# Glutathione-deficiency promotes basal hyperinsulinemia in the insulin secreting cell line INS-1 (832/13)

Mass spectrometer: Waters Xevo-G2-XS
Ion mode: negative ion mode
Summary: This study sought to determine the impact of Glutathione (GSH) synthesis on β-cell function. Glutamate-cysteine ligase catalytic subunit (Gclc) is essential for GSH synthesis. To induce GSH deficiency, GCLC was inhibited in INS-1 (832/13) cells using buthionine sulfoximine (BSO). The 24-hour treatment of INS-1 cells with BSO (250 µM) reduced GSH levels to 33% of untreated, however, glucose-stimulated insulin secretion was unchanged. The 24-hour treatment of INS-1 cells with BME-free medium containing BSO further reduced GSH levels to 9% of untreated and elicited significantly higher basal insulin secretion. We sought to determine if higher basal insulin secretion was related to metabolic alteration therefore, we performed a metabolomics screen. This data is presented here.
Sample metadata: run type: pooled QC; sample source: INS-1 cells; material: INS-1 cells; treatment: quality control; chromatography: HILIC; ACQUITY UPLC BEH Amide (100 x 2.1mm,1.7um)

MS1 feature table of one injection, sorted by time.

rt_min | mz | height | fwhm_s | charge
6.50 | 251.091 | 6.9e3 | 3 | -
6.51 | 243.061 | 1.0e5 | 2 | 1
6.51 | 364.119 | 3.5e4 | 3 | -
6.51 | 136.963 | 2.7e4 | 5 | -
6.51 | 572.077 | 1.6e4 | 3 | 1
6.51 | 252.091 | 1.5e4 | 2 | -
6.51 | 335.074 | 1.8e4 | 2 | 1
6.51 | 343.056 | 9.0e3 | 3 | -
6.52 | 664.118 | 2.5e4 | 2 | 1
6.52 | 572.082 | 1.5e4 | 2 | 1
6.52 | 197.035 | 8.0e3 | 1 | -
6.52 | 299.067 | 6.5e3 | 2 | -
6.52 | 675.766 | 2.3e4 | 2 | 2
6.52 | 433.121 | 6.6e3 | 3 | -
6.53 | 286.068 | 7.8e3 | 2 | -
6.53 | 314.963 | 1.6e4 | 3 | 1
6.53 | 449.119 | 9.9e3 | 3 | 1
6.53 | 422.111 | 6.1e3 | 3 | -
6.54 | 455.097 | 3.0e4 | 3 | 1
6.54 | 435.172 | 1.3e4 | 4 | 1
6.54 | 406.114 | 9.1e3 | 3 | -
6.54 | 308.991 | 5.6e4 | 2 | 1
6.54 | 275.022 | 3.1e4 | 3 | -
6.54 | 290.980 | 7.6e3 | 2 | -
6.54 | 274.025 | 7.1e3 | 2 | -
6.54 | 288.035 | 6.3e3 | 3 | -
6.56 | 214.049 | 3.9e4 | 5 | 1
6.56 | 478.203 | 3.0e4 | 3 | 1
6.56 | 531.119 | 8.4e3 | 5 | 1
6.56 | 358.090 | 7.7e3 | 5 | -
6.57 | 256.060 | 8.9e4 | 4 | -
6.57 | 376.455 | 2.7e4 | 4 | -
6.57 | 78.957 | 9.5e3 | 6 | -
6.57 | 775.190 | 6.9e3 | 2 | 1
6.59 | 302.099 | 2.1e4 | 3 | -
6.59 | 550.145 | 7.3e3 | 3 | 1
6.60 | 273.036 | 2.7e4 | 4 | -
6.60 | 407.164 | 1.1e4 | 3 | 1
6.60 | 502.178 | 6.8e3 | 3 | 1
6.61 | 374.977 | 6.9e3 | 3 | 1
6.62 | 352.996 | 7.7e4 | 3 | 1
6.62 | 356.993 | 2.8e4 | 3 | 1
6.62 | 225.098 | 1.7e4 | 3 | 1
6.64 | 463.174 | 8.3e4 | 2 | 1
6.64 | 462.175 | 1.6e4 | 2 | -
6.64 | 321.129 | 1.2e4 | 3 | 1
6.65 | 248.973 | 1.3e4 | 15 | -
6.65 | 254.990 | 1.1e4 | 3 | -
6.66 | 920.956 | 8.6e3 | 3 | 2
6.66 | 316.113 | 8.3e3 | 2 | -
6.66 | 288.087 | 7.3e3 | 3 | -
6.67 | 393.151 | 7.0e3 | 3 | 1
6.67 | 406.037 | 1.8e4 | 2 | 1
6.67 | 78.957 | 1.4e4 | 5 | -
6.67 | 188.962 | 7.4e3 | 4 | -
6.69 | 200.056 | 3.3e4 | 4 | -
6.70 | 218.067 | 5.9e4 | 4 | 1
6.70 | 128.034 | 2.7e4 | 5 | 1
6.70 | 308.417 | 1.5e4 | 3 | -
6.70 | 146.045 | 9.2e4 | 4 | 1
6.70 | 532.189 | 3.0e4 | 3 | 1
6.70 | 391.135 | 2.4e4 | 2 | 1
6.70 | 102.054 | 6.5e3 | 5 | -
6.71 | 233.078 | 1.6e4 | 3 | 1
6.72 | 428.214 | 1.4e4 | 3 | 1
6.72 | 272.086 | 1.3e4 | 3 | 1
6.72 | 542.109 | 7.2e3 | 3 | 1
6.73 | 1144.235 | 3.1e4 | 4 | 3
6.73 | 879.386 | 1.8e4 | 2 | 2
6.73 | 225.107 | 9.3e3 | 2 | -
6.73 | 225.111 | 7.9e3 | 2 | -
6.74 | 421.157 | 2.1e4 | 3 | 1
6.74 | 141.016 | 1.0e4 | 31 | -
6.74 | 439.155 | 1.4e4 | 3 | 1
6.74 | 442.155 | 6.7e3 | 4 | -
6.75 | 386.034 | 8.2e3 | 3 | 1
6.75 | 243.099 | 7.0e3 | 3 | -
6.76 | 405.150 | 1.6e4 | 2 | 1
6.76 | 396.112 | 1.1e4 | 3 | 1
6.77 | 396.116 | 1.1e4 | 3 | 1
6.79 | 398.127 | 2.4e4 | 6 | 1
6.79 | 304.113 | 1.5e4 | 3 | -
6.81 | 248.970 | 1.1e4 | 2 | -
6.81 | 234.873 | 1.1e4 | 6 | -
6.81 | 162.892 | 8.0e3 | 6 | -
6.81 | 236.870 | 7.2e3 | 6 | -
6.81 | 240.870 | 2.0e4 | 5 | -
6.81 | 238.869 | 1.5e4 | 5 | -
6.81 | 237.870 | 1.3e4 | 6 | -
6.81 | 239.870 | 8.8e3 | 3 | -
6.81 | 242.873 | 7.8e3 | 4 | -
6.82 | 175.035 | 1.9e4 | 2 | -
6.82 | 234.870 | 1.1e4 | 3 | -
6.83 | 280.105 | 2.2e4 | 12 | 1
6.84 | 366.121 | 1.7e4 | 3 | 1
6.84 | 391.134 | 9.2e3 | 3 | -
6.85 | 436.229 | 8.7e3 | 3 | 1
6.85 | 534.096 | 6.4e3 | 3 | 1
6.86 | 633.322 | 1.3e4 | 3 | 1
6.86 | 248.973 | 1.1e4 | 8 | -
6.86 | 219.060 | 6.5e3 | 2 | 1
6.87 | 421.075 | 1.7e4 | 4 | 1
6.87 | 558.064 | 1.2e4 | 2 | 1
6.87 | 217.082 | 7.4e3 | 6 | -
6.87 | 478.181 | 6.6e3 | 3 | -
6.88 | 412.032 | 7.5e4 | 2 | 1
6.88 | 203.067 | 1.3e4 | 2 | -
6.88 | 186.040 | 1.2e4 | 6 | -
6.88 | 204.050 | 1.2e4 | 4 | 1
6.88 | 406.021 | 6.3e3 | 3 | 1
6.89 | 306.082 | 4.3e4 | 6 | -
6.89 | 424.034 | 6.4e3 | 3 | -
6.89 | 477.190 | 1.9e4 | 3 | -
6.89 | 448.168 | 6.9e3 | 3 | -
6.89 | 343.090 | 6.8e3 | 3 | 1
6.90 | 508.143 | 9.1e3 | 3 | 1
6.91 | 693.296 | 2.0e4 | 3 | 1
6.91 | 469.162 | 1.7e4 | 3 | -
6.91 | 560.255 | 6.6e3 | 3 | 1
6.92 | 172.958 | 6.4e4 | 15 | -
6.92 | 154.946 | 3.3e4 | 15 | -
6.92 | 196.993 | 2.3e4 | 15 | 1
6.92 | 280.101 | 1.9e4 | 4 | 1
6.92 | 232.925 | 1.9e4 | 14 | -
6.92 | 391.144 | 7.5e3 | 3 | 1
6.92 | 190.071 | 6.2e3 | 15 | -
6.93 | 237.090 | 4.6e4 | 18 | -
6.93 | 429.057 | 9.5e3 | 3 | -
6.93 | 229.082 | 7.9e3 | 3 | 1
6.93 | 76.969 | 7.2e3 | 25 | -
6.94 | 94.980 | 1.7e4 | 25 | -
6.94 | 246.074 | 1.0e4 | 3 | -
6.94 | 462.178 | 3.5e4 | 2 | -
6.95 | 171.006 | 1.1e4 | 4 | -
6.97 | 237.093 | 3.6e4 | 2 | -
6.97 | 239.017 | 2.5e4 | 3 | -
6.97 | 219.563 | 6.0e4 | 2 | -
6.97 | 334.126 | 2.7e4 | 2 | 1
6.97 | 462.116 | 1.5e4 | 1 | -
6.98 | 440.345 | 5.8e4 | 2 | 1
6.98 | 476.193 | 3.3e4 | 1 | -
6.98 | 396.141 | 2.2e4 | 2 | 1
6.98 | 440.514 | 1.2e4 | 1 | 1
6.98 | 291.084 | 6.6e4 | 1 | -
6.98 | 494.028 | 3.5e4 | 1 | 1
6.98 | 492.026 | 2.5e4 | 1 | -
6.98 | 325.183 | 2.1e4 | 17 | 1
6.98 | 387.044 | 2.0e4 | 1 | -
6.98 | 562.034 | 2.0e4 | 2 | -
6.98 | 493.027 | 1.5e4 | 1 | -
6.98 | 599.190 | 7.1e3 | 1 | -
6.98 | 632.204 | 6.9e3 | 3 | -
6.98 | 311.168 | 6.3e3 | 18 | -
6.99 | 538.100 | 7.3e4 | 1 | -
6.99 | 435.129 | 6.8e3 | 2 | -
6.99 | 175.936 | 1.4e4 | 4 | -
6.99 | 782.053 | 9.0e3 | 3 | 1
6.99 | 168.042 | 7.0e3 | 5 | -
7.00 | 540.288 | 5.9e4 | 2 | 1
7.00 | 156.926 | 2.3e4 | 3 | -
7.00 | 176.932 | 1.9e4 | 4 | -
7.00 | 540.478 | 1.1e4 | 2 | 1
7.00 | 408.010 | 9.9e3 | 3 | -
7.00 | 1081.119 | 6.9e3 | 2 | 1
7.00 | 540.589 | 6.4e3 | 2 | -
7.00 | 426.023 | 6.4e3 | 2 | 1
7.00 | 638.021 | 9.2e4 | 2 | 1
7.00 | 760.070 | 3.8e4 | 2 | 1
7.00 | 236.882 | 3.3e4 | 3 | -
7.00 | 660.003 | 2.1e4 | 2 | -
7.00 | 880.024 | 1.7e4 | 2 | 1
7.00 | 344.005 | 1.7e4 | 7 | -
7.01 | 196.923 | 3.3e4 | 3 | -
7.01 | 216.907 | 2.7e4 | 3 | -
7.01 | 79.956 | 5.3e4 | 3 | 1
7.01 | 216.910 | 2.4e4 | 4 | -
7.01 | 97.612 | 1.5e4 | 2 | -
7.01 | 97.958 | 1.2e4 | 3 | -
7.02 | 563.122 | 8.9e4 | 2 | 1
7.02 | 661.091 | 6.1e4 | 3 | 1
7.02 | 252.914 | 3.2e4 | 3 | -
7.04 | 726.023 | 4.2e4 | 3 | 1
7.05 | 494.047 | 3.5e4 | 4 | 1
7.05 | 485.107 | 1.3e4 | 2 | 1
7.05 | 727.992 | 8.0e3 | 2 | 1
7.05 | 563.068 | 5.5e4 | 3 | -
7.05 | 303.036 | 5.2e4 | 4 | 2
7.05 | 806.999 | 3.3e4 | 2 | 1
7.05 | 482.956 | 1.7e4 | 5 | 1
7.05 | 1010.080 | 1.6e4 | 3 | 1
7.05 | 635.061 | 9.2e3 | 4 | 1
7.06 | 403.198 | 3.5e4 | 3 | 1
7.06 | 403.361 | 8.0e3 | 3 | -
7.06 | 748.006 | 8.0e3 | 4 | 1
7.06 | 666.043 | 7.8e3 | 4 | 1
7.06 | 684.318 | 7.6e3 | 2 | -
7.06 | 362.005 | 6.1e3 | 4 | 1
7.06 | 609.079 | 8.3e4 | 4 | 1
7.06 | 384.985 | 7.2e4 | 3 | 1
7.06 | 607.957 | 4.0e4 | 3 | -
7.06 | 607.337 | 3.8e4 | 3 | -
7.06 | 202.071 | 1.8e4 | 4 | 1
7.06 | 300.354 | 1.3e4 | 2 | -
7.06 | 612.098 | 1.3e4 | 4 | -
7.06 | 617.055 | 1.0e4 | 4 | 1
7.06 | 762.029 | 8.6e3 | 4 | 1
7.07 | 809.156 | 4.5e4 | 3 | 1
7.07 | 606.764 | 4.1e4 | 3 | -
7.07 | 710.051 | 1.7e4 | 3 | 1
7.07 | 611.036 | 1.5e4 | 3 | -
7.07 | 333.058 | 3.5e4 | 2 | 1
7.07 | 526.108 | 1.4e4 | 3 | 1
7.07 | 293.135 | 9.7e3 | 6 | -
7.07 | 837.402 | 9.1e3 | 3 | 2
7.09 | 954.062 | 1.2e4 | 2 | 1
7.09 | 441.971 | 1.0e4 | 3 | 1
7.09 | 239.173 | 4.5e4 | 1 | -
7.09 | 158.924 | 3.0e4 | 2 | -
7.09 | 260.872 | 2.5e4 | 3 | -
7.09 | 298.858 | 1.8e4 | 2 | -
7.09 | 464.949 | 1.6e4 | 2 | -
7.09 | 316.869 | 1.2e4 | 2 | -
7.09 | 220.882 | 8.2e3 | 1 | -
7.09 | 672.015 | 7.8e3 | 2 | 1
7.09 | 584.909 | 7.4e3 | 2 | -
7.09 | 540.929 | 6.8e3 | 3 | 1
7.10 | 345.009 | 8.2e3 | 4 | -
7.10 | 480.963 | 8.8e4 | 3 | 1
7.10 | 421.202 | 5.2e4 | 3 | -
7.10 | 707.033 | 3.4e4 | 2 | 1
7.10 | 689.020 | 2.4e4 | 2 | 1
7.10 | 421.369 | 1.9e4 | 3 | -
7.10 | 306.049 | 1.0e4 | 2 | -
7.11 | 671.010 | 4.0e4 | 3 | -
7.11 | 129.018 | 2.9e4 | 3 | 1
7.11 | 173.009 | 2.5e4 | 2 | 1
7.11 | 389.050 | 2.3e4 | 1 | -
7.11 | 522.982 | 1.2e4 | 2 | 1
7.11 | 111.008 | 7.6e3 | 3 | -
7.11 | 85.028 | 7.3e3 | 3 | -
7.11 | 504.971 | 6.2e3 | 1 | 1
7.12 | 401.005 | 1.0e5 | 4 | 1
7.12 | 323.355 | 2.5e4 | 4 | 1
7.12 | 647.323 | 1.5e4 | 2 | -
7.12 | 615.118 | 1.4e4 | 2 | 1
7.12 | 607.528 | 1.4e4 | 2 | -
7.12 | 584.266 | 1.4e4 | 3 | 2
7.12 | 463.015 | 1.1e4 | 2 | -
7.12 | 280.022 | 7.8e3 | 4 | -
7.12 | 240.870 | 7.0e3 | 2 | -
7.12 | 211.001 | 6.8e3 | 4 | -
7.12 | 535.035 | 1.6e4 | 3 | 1
7.12 | 833.750 | 6.7e3 | 3 | 3
7.13 | 1169.547 | 5.6e4 | 2 | 1
7.13 | 365.120 | 2.3e4 | 2 | 1
7.13 | 344.000 | 1.6e4 | 2 | -
7.13 | 537.095 | 1.5e4 | 2 | -
7.13 | 136.963 | 1.4e4 | 3 | -
7.13 | 294.082 | 8.1e4 | 1 | 1
7.13 | 308.098 | 3.3e4 | 1 | 1
7.13 | 563.123 | 2.7e4 | 2 | -
7.13 | 487.097 | 1.8e4 | 2 | 1
7.13 | 133.013 | 1.5e4 | 3 | -
7.13 | 237.090 | 1.4e4 | 1 | 1
7.13 | 132.029 | 1.2e4 | 2 | -
7.13 | 538.152 | 1.0e4 | 2 | -
7.13 | 395.129 | 8.2e3 | 2 | 1
7.13 | 434.139 | 7.8e3 | 1 | -
7.13 | 564.119 | 7.1e3 | 3 | 1
7.13 | 416.025 | 6.9e3 | 2 | -
7.13 | 547.118 | 6.6e3 | 2 | 1
7.13 | 186.039 | 6.2e3 | 2 | -
7.14 | 624.085 | 2.6e4 | 2 | -
7.14 | 378.025 | 1.8e4 | 1 | -
7.14 | 406.089 | 1.4e4 | 1 | 1
7.14 | 580.101 | 8.9e3 | 3 | 1
7.14 | 642.133 | 7.9e3 | 2 | 1
7.14 | 398.013 | 6.3e3 | 2 | -
7.14 | 604.058 | 6.5e4 | 1 | 1
7.14 | 154.027 | 3.4e4 | 2 | -
7.14 | 619.069 | 3.4e4 | 1 | 1
7.14 | 389.050 | 2.8e4 | 1 | -
7.14 | 480.973 | 1.8e4 | 2 | -
7.14 | 622.070 | 9.9e3 | 3 | 1
7.14 | 380.016 | 8.4e3 | 2 | -
7.14 | 252.921 | 6.3e3 | 2 | -
7.15 | 585.076 | 4.8e4 | 2 | -
7.15 | 98.955 | 1.0e4 | 3 | -
7.16 | 240.895 | 3.8e4 | 7 | -
7.16 | 220.882 | 1.2e4 | 2 | -
7.16 | 299.652 | 7.7e3 | 3 | 2
7.16 | 174.946 | 8.6e4 | 17 | -
7.17 | 254.914 | 9.6e4 | 8 | -
7.17 | 216.928 | 2.4e4 | 6 | -
7.17 | 198.917 | 2.4e4 | 7 | -
7.17 | 394.845 | 1.6e4 | 5 | 1
7.17 | 338.915 | 1.1e4 | 8 | 1
7.17 | 298.859 | 1.0e5 | 3 | -
7.17 | 280.849 | 6.2e4 | 3 | -
7.17 | 415.051 | 3.4e4 | 2 | -
7.17 | 474.812 | 2.6e4 | 3 | 1
7.17 | 376.837 | 2.4e4 | 3 | -
7.17 | 634.746 | 2.3e4 | 2 | 1
7.17 | 554.779 | 2.1e4 | 2 | -
7.17 | 418.883 | 2.0e4 | 2 | -
7.17 | 336.873 | 1.9e4 | 3 | -
7.17 | 426.817 | 1.6e4 | 2 | -
7.17 | 652.757 | 1.2e4 | 2 | -
7.17 | 358.826 | 7.9e3 | 3 | -
7.17 | 438.796 | 7.4e3 | 3 | -
7.17 | 415.216 | 7.0e3 | 2 | -
7.17 | 456.801 | 6.9e3 | 3 | 1
7.17 | 317.868 | 6.8e3 | 3 | -
7.17 | 386.833 | 6.5e3 | 3 | 1
7.18 | 232.925 | 1.4e4 | 3 | -
7.18 | 218.893 | 1.1e4 | 4 | -
7.18 | 237.901 | 1.0e4 | 6 | -
7.18 | 279.950 | 7.0e3 | 5 | -
7.18 | 177.176 | 2.9e4 | 3 | -
7.18 | 218.890 | 1.0e4 | 3 | -
7.18 | 156.935 | 1.0e4 | 10 | -
7.18 | 497.100 | 7.1e3 | 2 | -
7.19 | 322.045 | 7.3e4 | 3 | -
7.19 | 509.986 | 3.1e4 | 3 | 1
7.19 | 527.904 | 3.1e4 | 2 | 1
7.19 | 220.879 | 9.5e3 | 2 | -
7.19 | 429.927 | 7.0e3 | 2 | -
7.19 | 569.860 | 6.8e3 | 3 | 1
7.19 | 388.064 | 7.5e4 | 3 | 1
7.19 | 260.939 | 7.4e4 | 3 | 1
7.19 | 256.903 | 5.5e4 | 2 | -
7.19 | 290.087 | 4.2e4 | 3 | -
7.19 | 318.858 | 3.1e4 | 2 | -
7.19 | 370.051 | 2.5e4 | 3 | 1
7.19 | 613.389 | 1.4e4 | 2 | -
7.19 | 329.986 | 1.4e4 | 3 | -
7.19 | 307.150 | 1.2e4 | 6 | -
7.19 | 331.951 | 1.2e4 | 2 | 1
7.19 | 447.938 | 1.0e4 | 3 | 1
7.19 | 271.984 | 9.0e3 | 2 | -
7.19 | 491.976 | 8.2e3 | 2 | 1
7.19 | 349.961 | 7.7e3 | 3 | 1
7.20 | 210.027 | 7.2e4 | 3 | 1
7.20 | 192.017 | 2.3e4 | 3 | 1
7.20 | 367.971 | 1.9e4 | 3 | 1
7.20 | 112.050 | 1.5e4 | 2 | -
7.20 | 421.063 | 1.1e4 | 2 | -
7.20 | 239.173 | 5.0e4 | 6 | -
7.21 | 239.895 | 8.3e3 | 3 | -
7.21 | 347.032 | 6.7e4 | 5 | -
7.21 | 220.882 | 8.7e3 | 4 | -
7.22 | 335.158 | 3.7e4 | 3 | 1
7.22 | 445.052 | 2.0e4 | 2 | 1
7.22 | 540.054 | 1.8e4 | 3 | -
7.22 | 433.132 | 1.5e4 | 3 | 1
7.22 | 331.897 | 9.8e3 | 4 | -
7.23 | 215.114 | 1.7e4 | 3 | -
7.23 | 264.107 | 1.5e4 | 3 | -
7.23 | 415.990 | 9.8e3 | 3 | 1
7.23 | 188.055 | 4.7e4 | 2 | 1
7.23 | 298.070 | 6.6e3 | 3 | 1
7.23 | 430.018 | 6.1e3 | 2 | 1
7.24 | 170.044 | 1.0e4 | 3 | 1
7.24 | 603.074 | 1.1e4 | 4 | -
7.24 | 239.898 | 6.7e3 | 3 | -
7.25 | 467.090 | 2.4e4 | 3 | 1
7.25 | 317.056 | 2.1e4 | 3 | 1
7.25 | 380.014 | 1.4e4 | 6 | -
7.25 | 621.085 | 1.3e4 | 3 | -
7.25 | 420.197 | 6.4e3 | 3 | -
7.26 | 365.119 | 1.1e4 | 3 | 1
7.26 | 403.198 | 1.1e4 | 2 | -
7.26 | 384.984 | 9.0e3 | 5 | -
7.26 | 587.031 | 6.9e3 | 2 | -
7.27 | 268.903 | 8.2e4 | 3 | -
7.27 | 565.286 | 5.7e4 | 5 | -
7.27 | 565.484 | 1.3e4 | 4 | -
7.27 | 622.068 | 6.9e3 | 5 | 1
7.28 | 325.036 | 5.6e4 | 3 | 1
7.29 | 293.134 | 1.2e4 | 6 | -
7.29 | 360.102 | 7.4e3 | 3 | 1
7.29 | 796.054 | 7.2e3 | 3 | 3
7.29 | 1194.591 | 3.2e4 | 3 | 2
7.29 | 452.035 | 1.9e4 | 3 | 1
7.29 | 585.064 | 8.6e3 | 8 | 1
7.29 | 633.047 | 8.6e3 | 3 | -
7.29 | 389.053 | 7.0e3 | 5 | 1
7.30 | 219.976 | 8.0e3 | 3 | -
7.30 | 419.032 | 7.4e3 | 2 | -
7.30 | 454.111 | 6.6e3 | 3 | 1
7.30 | 401.066 | 1.9e4 | 2 | -
7.30 | 237.990 | 1.8e4 | 2 | -
7.30 | 219.979 | 1.0e4 | 2 | -
7.30 | 279.944 | 7.9e3 | 4 | -
7.30 | 259.970 | 7.6e3 | 4 | -
7.30 | 514.036 | 6.6e3 | 3 | -
7.31 | 548.111 | 4.3e4 | 4 | 1
7.31 | 568.121 | 1.5e4 | 6 | -
7.31 | 196.894 | 9.5e3 | 13 | -
7.31 | 217.988 | 8.2e3 | 4 | -
